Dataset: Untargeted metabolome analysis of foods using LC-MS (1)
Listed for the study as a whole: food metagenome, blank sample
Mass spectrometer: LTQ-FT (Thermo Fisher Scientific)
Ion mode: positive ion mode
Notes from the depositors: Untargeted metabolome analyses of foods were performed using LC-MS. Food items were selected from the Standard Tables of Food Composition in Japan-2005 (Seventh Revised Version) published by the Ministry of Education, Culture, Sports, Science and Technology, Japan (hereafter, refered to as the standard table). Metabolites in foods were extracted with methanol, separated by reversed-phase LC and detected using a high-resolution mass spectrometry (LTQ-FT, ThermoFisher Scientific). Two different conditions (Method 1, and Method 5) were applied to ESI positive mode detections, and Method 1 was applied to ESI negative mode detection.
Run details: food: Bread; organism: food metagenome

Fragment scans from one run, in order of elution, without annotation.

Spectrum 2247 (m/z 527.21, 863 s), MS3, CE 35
509.1411;0.096,468.4283;0.019,467.2799;0.373,437.2755;0.044,405.3567;0.022,365.2412;1.000,347.1595;0.550,305.2560;0.057,283.9338;0.012,203.1635;0.010,184.9059;0.019

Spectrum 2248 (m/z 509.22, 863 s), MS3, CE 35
388.7965;0.019,379.8306;0.015,348.2578;0.043,347.1522;1.000,184.9349;0.019

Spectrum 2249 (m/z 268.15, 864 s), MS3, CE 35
252.2928;0.059,213.2338;0.014,212.0491;1.000,183.9268;0.011

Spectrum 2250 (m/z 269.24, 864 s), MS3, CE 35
253.0301;0.026,213.7340;0.018,213.0690;1.000,212.0982;0.322,185.0504;0.010,120.1571;0.038

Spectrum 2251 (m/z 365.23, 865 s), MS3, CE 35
348.3128;0.080,347.0520;0.213,335.3430;0.021,306.1824;0.047,305.0915;0.759,275.2332;0.180,245.2017;0.011,204.0285;0.091,203.0528;1.000,186.0903;0.017,185.0584;0.569

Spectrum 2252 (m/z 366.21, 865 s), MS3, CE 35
306.1734;1.000,305.2558;0.595,277.3951;0.065,275.9238;0.179,204.1180;0.613,203.2015;0.385,186.1434;0.413,185.1405;0.269

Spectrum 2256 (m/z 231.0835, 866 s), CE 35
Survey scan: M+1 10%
213.0735;0.096,195.1183;0.039,185.0113;1.000,163.0547;0.010,158.9958;0.012,118.0137;0.021,97.0472;0.010

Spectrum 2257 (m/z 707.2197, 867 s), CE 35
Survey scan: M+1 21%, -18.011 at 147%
698.2848;0.034,668.9052;0.024,647.5745;0.015,634.5909;0.018,617.2863;0.026,610.8198;0.018,573.2139;0.019,571.2915;0.015,544.4619;0.028,527.2242;0.055,436.3043;0.020,365.1566;1.000,288.1661;0.025,259.2344;0.017

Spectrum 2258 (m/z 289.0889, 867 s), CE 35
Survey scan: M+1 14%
280.0240;0.159,271.1856;0.329,259.0044;0.012,243.2238;0.014,231.1286;0.048,198.9340;0.013,189.0199;1.000,184.8871;0.014,171.0741;0.113,115.0835;0.015

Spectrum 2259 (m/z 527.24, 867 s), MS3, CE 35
509.4131;0.246,468.1306;0.049,467.2339;0.462,437.1863;0.051,407.2526;0.059,365.9944;0.075,365.2278;1.000,348.0912;0.036,347.1264;0.629,203.0914;0.016

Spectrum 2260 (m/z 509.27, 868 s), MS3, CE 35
491.0933;0.017,365.2721;0.016,348.4191;0.021,347.1566;1.000,328.9429;0.017,299.2101;0.011,185.0204;0.024

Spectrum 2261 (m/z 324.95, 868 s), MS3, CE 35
306.4695;0.056,289.0792;0.650,288.4636;0.398,271.0756;0.678,241.2605;0.078,223.1123;0.074,186.8425;0.032,162.8360;1.000,144.9350;0.428

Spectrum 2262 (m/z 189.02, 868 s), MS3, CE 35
170.5393;0.341,140.7048;1.000

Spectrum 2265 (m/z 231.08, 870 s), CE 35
214.2524;0.017,213.0068;0.376,198.9737;0.026,184.9944;1.000,170.9673;0.027

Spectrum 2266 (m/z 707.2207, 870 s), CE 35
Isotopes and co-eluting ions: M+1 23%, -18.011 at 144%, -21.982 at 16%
673.4830;0.030,671.0348;0.048,647.3406;0.016,587.4344;0.014,573.6165;0.010,544.8856;0.013,527.3992;0.028,377.2098;0.012,365.1534;1.000

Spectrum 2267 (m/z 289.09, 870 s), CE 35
280.0630;0.133,271.0349;0.381,257.0483;0.014,253.1100;0.031,231.1436;0.056,201.0912;0.017,200.2091;0.011,199.1116;0.017,189.0334;1.000,171.0469;0.110

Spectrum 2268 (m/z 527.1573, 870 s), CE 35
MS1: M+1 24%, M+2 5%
510.2866;0.015,509.2628;0.067,468.2891;0.070,467.2805;0.149,407.4283;0.010,367.3787;0.021,366.1953;0.302,365.1642;1.000,348.1528;0.069,347.1496;0.319,305.0861;0.012,203.0844;0.014,184.9763;0.014

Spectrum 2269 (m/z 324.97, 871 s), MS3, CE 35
289.0559;0.367,288.3307;0.063,271.0551;0.646,253.1198;0.061,246.6123;0.055,216.3161;0.025,162.8419;1.000,144.9846;0.413,126.7277;0.312,96.8827;0.024

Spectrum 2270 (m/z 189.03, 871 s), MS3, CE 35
158.9595;1.000

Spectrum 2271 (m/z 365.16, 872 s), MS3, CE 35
347.0398;0.105,335.1793;0.082,306.2361;0.023,305.1092;0.987,276.2839;0.035,275.1735;0.135,245.1855;0.019,203.9891;0.039,202.9744;1.000,186.1012;0.035,185.0950;0.595

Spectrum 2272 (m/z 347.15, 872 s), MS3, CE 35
328.9850;0.112,185.0395;1.000

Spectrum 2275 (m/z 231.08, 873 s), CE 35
213.1938;0.236,208.2101;0.023,203.0553;0.022,200.9719;0.055,199.1245;0.036,190.2165;0.010,188.1798;0.018,184.9636;1.000,171.0820;0.020,141.0160;0.046

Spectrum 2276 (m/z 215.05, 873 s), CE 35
205.9266;0.123,197.0623;1.000,192.1428;0.032,187.0928;0.032,185.0846;0.019,172.1743;0.015,168.9505;0.083,167.0257;0.022,158.0104;0.013,154.9413;0.038,141.0239;0.020,114.9184;0.095,108.9399;0.016,100.8553;0.013

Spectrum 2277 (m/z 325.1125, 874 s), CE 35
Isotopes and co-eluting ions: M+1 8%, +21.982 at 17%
307.1080;0.017,289.0706;0.082,279.0387;0.017,270.8851;0.017,269.1490;0.208,268.1149;1.000,212.0947;0.035,162.9266;0.015

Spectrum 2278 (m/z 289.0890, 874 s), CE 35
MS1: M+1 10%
280.0766;0.145,271.1335;0.474,270.0950;0.019,256.9107;0.011,253.1674;0.027,252.1214;0.017,248.0610;0.017,242.8468;0.021,231.0854;0.067,200.0112;0.021,199.2045;0.010,189.0329;1.000,171.1172;0.140,127.1258;0.012

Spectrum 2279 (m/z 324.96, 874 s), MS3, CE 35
306.1513;0.061,289.2172;0.045,162.9660;1.000,97.0203;0.236

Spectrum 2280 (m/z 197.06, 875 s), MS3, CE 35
150.9671;1.000

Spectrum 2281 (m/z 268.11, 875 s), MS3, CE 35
252.1401;0.128,212.1076;1.000,166.2094;0.018

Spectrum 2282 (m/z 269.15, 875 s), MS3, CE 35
253.1004;0.070,213.0825;1.000,212.0927;0.349,185.0392;0.056,184.1274;0.017,149.0058;0.013

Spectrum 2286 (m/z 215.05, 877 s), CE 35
196.9569;1.000,179.0550;0.024,172.8135;0.021,169.9933;0.032,165.0112;0.014,141.0108;0.032,114.9753;0.066

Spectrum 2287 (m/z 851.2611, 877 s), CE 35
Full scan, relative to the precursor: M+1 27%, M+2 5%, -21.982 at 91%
833.2866;0.077,832.4405;0.040,792.6910;0.034,791.4540;0.437,790.8228;0.105,761.3109;0.081,731.4064;0.077,689.4048;1.000,671.3155;0.323,527.3168;0.299,509.1625;0.195,467.2314;0.026,365.3455;0.021,347.2456;0.070

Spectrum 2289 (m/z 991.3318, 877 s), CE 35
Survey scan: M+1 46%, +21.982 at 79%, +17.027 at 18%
892.2018;0.343,888.7345;0.498,848.7349;0.612,834.0190;1.000,798.9600;0.678,648.8749;0.376

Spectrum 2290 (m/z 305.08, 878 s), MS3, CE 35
287.3474;0.039,245.1812;1.000,228.8552;0.014,203.1091;0.052,184.9984;0.042,143.0717;0.033

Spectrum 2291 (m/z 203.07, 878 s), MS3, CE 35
185.3565;0.570,143.0162;1.000,112.9643;0.387

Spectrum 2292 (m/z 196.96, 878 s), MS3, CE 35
179.0903;0.542,152.3859;1.000,140.6133;0.728,98.9480;0.709,75.7924;0.432,70.2378;0.491

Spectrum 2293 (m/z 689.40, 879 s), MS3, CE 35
671.4149;0.045,629.3411;0.511,600.7877;0.023,569.0870;0.034,528.2272;0.018,527.3350;1.000,510.2493;0.049,509.3389;0.654,467.6305;0.028,437.1489;0.050,365.1740;0.188,354.1541;0.017,347.1491;0.160

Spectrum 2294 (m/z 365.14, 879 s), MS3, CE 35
348.2071;0.090,347.2929;0.246,335.0920;0.074,305.1749;0.934,275.1600;0.538,203.0724;1.000,186.1314;0.058,185.1664;0.382

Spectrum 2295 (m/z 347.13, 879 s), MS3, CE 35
329.3315;0.043,186.1194;0.093,185.1393;1.000,85.6378;0.032

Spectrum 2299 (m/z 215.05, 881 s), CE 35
206.0344;0.038,197.9030;0.020,196.9529;1.000,186.9980;0.023,182.8232;0.025,178.9780;0.012,128.1177;0.034,114.9841;0.083,83.8986;0.011

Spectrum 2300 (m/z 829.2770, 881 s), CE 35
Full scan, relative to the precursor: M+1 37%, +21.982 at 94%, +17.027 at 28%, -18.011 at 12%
819.1302;0.154,793.4996;0.473,705.5704;0.188,701.0325;0.427,683.3113;0.452,669.4016;0.461,661.5441;1.000,648.9274;0.198,536.4075;0.210,509.6060;0.169,382.3092;0.430,370.8815;0.221,367.2104;0.348,311.2502;0.285

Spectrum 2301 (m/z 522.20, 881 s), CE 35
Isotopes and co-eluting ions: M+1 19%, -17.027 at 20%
504.4609;0.550,503.3361;0.123,486.9216;0.861,486.0943;0.338,485.0906;0.037,468.9799;0.034,433.4286;0.099,432.3192;0.059,388.2496;0.056,343.1777;0.109,325.0302;1.000,275.1089;0.042,180.0892;0.075,162.8912;0.042

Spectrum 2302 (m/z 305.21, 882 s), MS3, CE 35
245.0891;1.000,202.9454;0.020,184.9606;0.012,142.9249;0.111

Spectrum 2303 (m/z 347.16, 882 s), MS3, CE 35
329.1245;0.430,323.2535;0.139,317.1229;1.000,259.0941;0.116,203.0654;0.297,184.9553;0.806

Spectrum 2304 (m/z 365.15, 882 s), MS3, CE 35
347.1598;0.207,334.9860;0.016,305.0527;0.877,275.0749;0.183,203.0857;1.000,198.7848;0.019,184.9517;0.465,142.9352;0.032

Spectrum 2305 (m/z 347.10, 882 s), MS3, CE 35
342.6711;0.042,239.1799;0.060,203.0608;0.321,185.1019;1.000

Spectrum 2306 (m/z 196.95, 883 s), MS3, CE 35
136.8051;0.404,135.2143;1.000

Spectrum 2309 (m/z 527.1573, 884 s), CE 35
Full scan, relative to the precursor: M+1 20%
509.1823;0.049,467.2769;0.147,407.0922;0.013,366.2491;0.023,365.2291;1.000,348.2470;0.010,347.1101;0.298,305.0774;0.014,203.1194;0.018,185.0339;0.014

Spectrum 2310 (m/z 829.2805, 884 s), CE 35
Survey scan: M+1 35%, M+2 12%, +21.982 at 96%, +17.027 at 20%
792.8984;0.205,719.0974;0.383,713.6997;0.381,556.5372;0.463,390.7057;1.000

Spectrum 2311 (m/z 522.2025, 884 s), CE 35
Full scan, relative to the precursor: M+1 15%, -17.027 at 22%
512.4916;0.062,504.6921;0.532,503.6935;0.192,487.3970;0.036,486.7579;1.000,486.0507;0.239,441.3596;0.043,366.2133;0.068,355.2942;0.044,346.2986;0.031,343.0714;0.032,342.3600;0.146,325.0148;0.678,147.1742;0.033

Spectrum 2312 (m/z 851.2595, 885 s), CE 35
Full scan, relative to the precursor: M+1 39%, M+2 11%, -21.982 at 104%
833.2786;0.068,792.5495;0.037,791.3484;0.445,761.3373;0.047,731.4333;0.028,690.2821;0.056,689.2753;1.000,672.3836;0.038,671.2874;0.381,629.4980;0.045,527.2887;0.418,509.1934;0.312,365.3020;0.018,347.0637;0.080

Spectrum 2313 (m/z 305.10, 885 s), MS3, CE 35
287.0526;0.036,275.0743;0.050,245.1084;1.000,185.0294;0.102,143.1519;0.012

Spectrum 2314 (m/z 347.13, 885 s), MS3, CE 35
329.0255;0.666,317.1307;1.000,287.0946;0.109,257.1368;0.111,203.1694;0.775,187.1543;0.135,185.1221;0.773

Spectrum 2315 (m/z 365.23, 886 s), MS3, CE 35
348.3109;0.010,347.1630;0.085,335.0397;0.021,306.0752;0.011,305.1630;0.688,278.6164;0.011,275.0799;0.085,245.1029;0.011,203.0776;1.000,184.9864;0.359,143.1087;0.014

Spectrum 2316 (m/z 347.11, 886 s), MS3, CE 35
283.1514;0.055,272.9003;0.130,250.7122;0.096,245.0827;0.262,185.0897;1.000

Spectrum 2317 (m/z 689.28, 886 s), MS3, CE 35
629.1437;0.119,598.0771;0.018,527.3489;1.000,509.3828;0.262,467.2700;0.051,365.1921;0.011,347.0222;0.130

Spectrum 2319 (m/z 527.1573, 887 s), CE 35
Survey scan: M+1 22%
510.3679;0.012,509.2482;0.066,467.2354;0.106,437.2624;0.012,366.2314;0.019,365.2039;1.000,347.1030;0.232

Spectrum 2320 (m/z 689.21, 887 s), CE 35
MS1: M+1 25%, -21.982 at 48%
671.3652;0.072,670.7140;0.017,630.3487;0.074,629.2668;0.460,569.2690;0.024,528.2650;0.103,527.2209;1.000,518.1638;0.016,510.3621;0.052,509.2020;0.631,467.3033;0.024,365.1593;0.156,348.2963;0.024,347.1921;0.221

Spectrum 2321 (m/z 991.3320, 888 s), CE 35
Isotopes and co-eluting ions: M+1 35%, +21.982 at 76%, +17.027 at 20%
811.1733;0.438,791.3702;0.449,607.3595;0.438,424.7552;1.000,374.1057;0.491

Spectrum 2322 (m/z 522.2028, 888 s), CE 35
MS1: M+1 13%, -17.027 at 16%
504.5014;0.437,503.3186;0.064,486.9471;0.775,486.1710;0.432,476.1787;0.045,466.2844;0.058,403.3749;0.051,366.1874;0.072,355.3071;0.093,347.1127;0.061,343.1089;0.094,342.3745;0.133,324.8578;1.000,162.8736;0.061

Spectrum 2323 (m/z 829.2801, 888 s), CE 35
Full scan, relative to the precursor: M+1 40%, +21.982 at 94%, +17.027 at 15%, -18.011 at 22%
811.4806;0.453,790.8672;0.247,765.3474;0.070,747.4999;1.000,730.6618;0.064,707.3903;0.083,689.3088;0.059,677.8751;0.082,667.1006;0.114,649.4382;0.191,577.0703;0.235,563.4686;0.124,487.2234;0.251,417.7286;0.144

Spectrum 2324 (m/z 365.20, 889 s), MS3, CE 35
347.2817;0.123,335.0373;0.028,305.2313;0.677,275.1847;0.081,244.2335;0.022,203.0988;1.000,185.0775;0.433,184.4374;0.017

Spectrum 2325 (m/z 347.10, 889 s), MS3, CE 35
287.3492;0.103,273.2474;0.052,184.9949;1.000,124.2119;0.041

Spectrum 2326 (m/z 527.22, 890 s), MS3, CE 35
509.3669;0.090,467.2476;0.313,437.7667;0.018,437.0867;0.012,407.6079;0.015,371.4255;0.012,366.1580;0.073,365.2150;1.000,348.1418;0.011,347.1585;0.625,317.2203;0.019,305.1574;0.032,203.3240;0.060,184.7952;0.079

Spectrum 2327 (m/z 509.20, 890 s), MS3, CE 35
348.1774;0.041,347.2084;1.000,185.0911;0.091

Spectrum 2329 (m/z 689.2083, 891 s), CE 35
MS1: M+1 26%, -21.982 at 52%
671.2818;0.077,630.4122;0.053,629.2629;0.374,599.2689;0.028,569.3890;0.016,528.1577;0.059,527.2540;1.000,510.2906;0.019,509.2491;0.551,467.3386;0.049,365.2729;0.270,347.0682;0.215

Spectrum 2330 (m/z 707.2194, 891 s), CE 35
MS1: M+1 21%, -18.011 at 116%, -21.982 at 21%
698.3036;0.024,697.4976;0.015,689.0694;0.036,670.4771;0.034,669.0316;0.041,647.0926;0.019,646.2521;0.013,587.2255;0.010,572.8961;0.010,475.2122;0.012,382.1088;0.013,366.9295;0.013,365.2371;1.000,362.3171;0.011

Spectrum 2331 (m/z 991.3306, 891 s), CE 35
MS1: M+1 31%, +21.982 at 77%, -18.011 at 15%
974.2051;1.000,947.8893;0.891,690.6406;0.722,631.2683;0.537,576.1360;0.611

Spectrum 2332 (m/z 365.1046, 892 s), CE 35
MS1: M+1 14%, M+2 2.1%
348.1825;0.788,347.1045;0.675,336.1294;0.028,306.0897;0.772,305.1832;0.881,304.3510;0.025,303.3683;0.025,276.0716;0.114,275.0594;0.113,246.1532;0.026,204.0788;0.321,202.9962;1.000,186.0294;0.127,184.9257;0.135

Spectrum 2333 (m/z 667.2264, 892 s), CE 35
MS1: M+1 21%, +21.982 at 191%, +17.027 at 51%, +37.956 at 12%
650.3750;0.236,649.1896;1.000,630.8305;0.381,613.4836;0.214,594.8434;0.213,592.7285;0.193,556.3668;0.228,532.9673;0.271,520.6378;0.230,495.1627;0.565,486.8182;0.548,484.8781;0.318,467.2946;0.449,426.7152;0.243

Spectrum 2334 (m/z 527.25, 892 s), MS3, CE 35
509.2200;0.074,468.2832;0.023,467.1401;0.277,437.2462;0.028,407.2778;0.017,365.1447;1.000,348.0701;0.017,347.2535;0.614,262.1988;0.016,203.2068;0.026

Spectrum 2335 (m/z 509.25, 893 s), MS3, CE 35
347.1841;1.000,164.4890;0.015

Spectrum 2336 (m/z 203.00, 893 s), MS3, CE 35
142.9400;1.000

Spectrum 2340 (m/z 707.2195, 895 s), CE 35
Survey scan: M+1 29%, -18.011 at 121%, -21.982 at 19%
608.5280;0.020,365.1628;1.000

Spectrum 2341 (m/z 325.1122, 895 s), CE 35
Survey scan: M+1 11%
307.1147;0.020,288.9363;0.182,288.2758;0.023,278.8739;0.019,270.9470;0.049,269.2305;0.297,268.1380;1.000,258.8038;0.019,252.8688;0.016,237.2190;0.014,222.9913;0.012,212.0132;0.035,162.9690;0.030,144.8397;0.011

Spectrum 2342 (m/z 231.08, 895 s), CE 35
212.9304;0.234,203.2100;0.033,200.9792;0.024,187.1616;0.111,185.9871;0.016,185.0490;1.000,173.1231;0.066,169.1287;0.018,159.0853;0.026,157.9337;0.027,153.0211;0.047,143.1499;0.035,141.9007;0.020,141.0069;0.086

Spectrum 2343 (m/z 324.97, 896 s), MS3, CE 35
288.8611;0.501,271.0132;0.358,162.7770;1.000,144.7589;0.721,126.6158;0.040,109.1682;0.080

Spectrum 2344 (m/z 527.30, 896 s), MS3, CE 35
509.3600;0.174,497.4686;0.022,468.1774;0.151,467.2031;0.188,437.2375;0.027,407.1052;0.025,366.2937;0.024,365.2634;1.000,348.0375;0.014,347.2244;0.795,202.9723;0.015,185.1073;0.020

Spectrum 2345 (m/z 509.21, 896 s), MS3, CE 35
491.2706;0.018,408.9357;0.025,395.1715;0.013,388.7934;0.037,348.4731;0.061,347.7944;0.030,347.1396;1.000

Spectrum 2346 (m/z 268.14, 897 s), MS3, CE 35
252.0946;0.056,212.0708;1.000

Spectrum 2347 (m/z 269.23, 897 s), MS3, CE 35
253.1057;0.154,223.2564;0.021,213.1439;1.000,212.1135;0.383,185.1416;0.031,130.1170;0.044

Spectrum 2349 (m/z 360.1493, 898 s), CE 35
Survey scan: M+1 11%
342.8467;0.086,342.0766;0.087,341.0750;0.023,324.8898;1.000,306.7253;0.010,289.0787;0.012,180.9164;0.013,179.8605;0.011,162.9078;0.021

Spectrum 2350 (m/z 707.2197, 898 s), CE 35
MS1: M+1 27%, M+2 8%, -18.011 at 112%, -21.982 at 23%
689.0543;0.058,678.4901;0.011,646.4171;0.015,595.4026;0.013,587.1923;0.021,527.3350;0.010,498.8752;0.023,365.1959;1.000,347.1304;0.011

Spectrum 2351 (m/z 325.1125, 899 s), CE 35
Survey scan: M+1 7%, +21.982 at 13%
307.2767;0.020,289.0319;0.077,288.3412;0.026,278.8707;0.012,271.0079;0.021,269.2097;0.232,268.1580;1.000,258.8807;0.014,212.1334;0.023

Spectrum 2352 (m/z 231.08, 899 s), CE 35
213.1377;0.223,198.9172;0.018,190.1889;0.011,184.9815;1.000,182.8040;0.029,140.8669;0.108,135.0268;0.018

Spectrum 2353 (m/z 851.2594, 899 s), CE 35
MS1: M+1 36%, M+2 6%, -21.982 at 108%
833.6054;0.044,832.8805;0.029,792.4390;0.064,791.3562;0.442,732.5504;0.034,731.3189;0.047,689.2549;1.000,672.4478;0.054,671.3810;0.311,629.3316;0.074,528.2068;0.033,527.3163;0.360,509.2695;0.272,347.1210;0.050

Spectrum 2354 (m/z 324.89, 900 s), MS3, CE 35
306.7893;0.072,288.9515;0.379,287.5854;0.073,270.9034;0.729,258.4595;0.078,252.8079;0.099,246.7623;0.044,225.0527;0.070,199.0732;0.058,162.9444;1.000,144.7747;0.067,126.8781;0.178,108.9371;0.085

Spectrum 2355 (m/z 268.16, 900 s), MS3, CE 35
252.0261;0.056,212.0113;1.000,184.1258;0.012,120.8991;0.010

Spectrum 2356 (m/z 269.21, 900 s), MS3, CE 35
253.4582;0.011,213.0918;1.000,212.1798;0.233,198.2821;0.017,118.9810;0.022

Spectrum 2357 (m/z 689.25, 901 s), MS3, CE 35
671.1420;0.086,666.2031;0.018,629.1881;0.398,527.2465;1.000,509.3350;0.706,437.3535;0.060,365.2718;0.163,347.3610;0.100

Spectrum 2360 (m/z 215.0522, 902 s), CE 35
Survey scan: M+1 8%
197.0365;1.000,186.8432;0.015,185.8713;0.010,168.9659;0.059,114.9520;0.118,78.9676;0.013

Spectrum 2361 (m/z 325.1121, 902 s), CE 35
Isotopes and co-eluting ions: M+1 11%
307.0866;0.078,288.8887;0.406,288.2047;0.032,279.1303;0.051,270.9702;0.138,269.2860;0.525,268.1943;1.000,253.0544;0.023,216.8451;0.013,213.1641;0.023,212.2127;0.039,162.8039;0.055,144.8707;0.029,126.8807;0.023
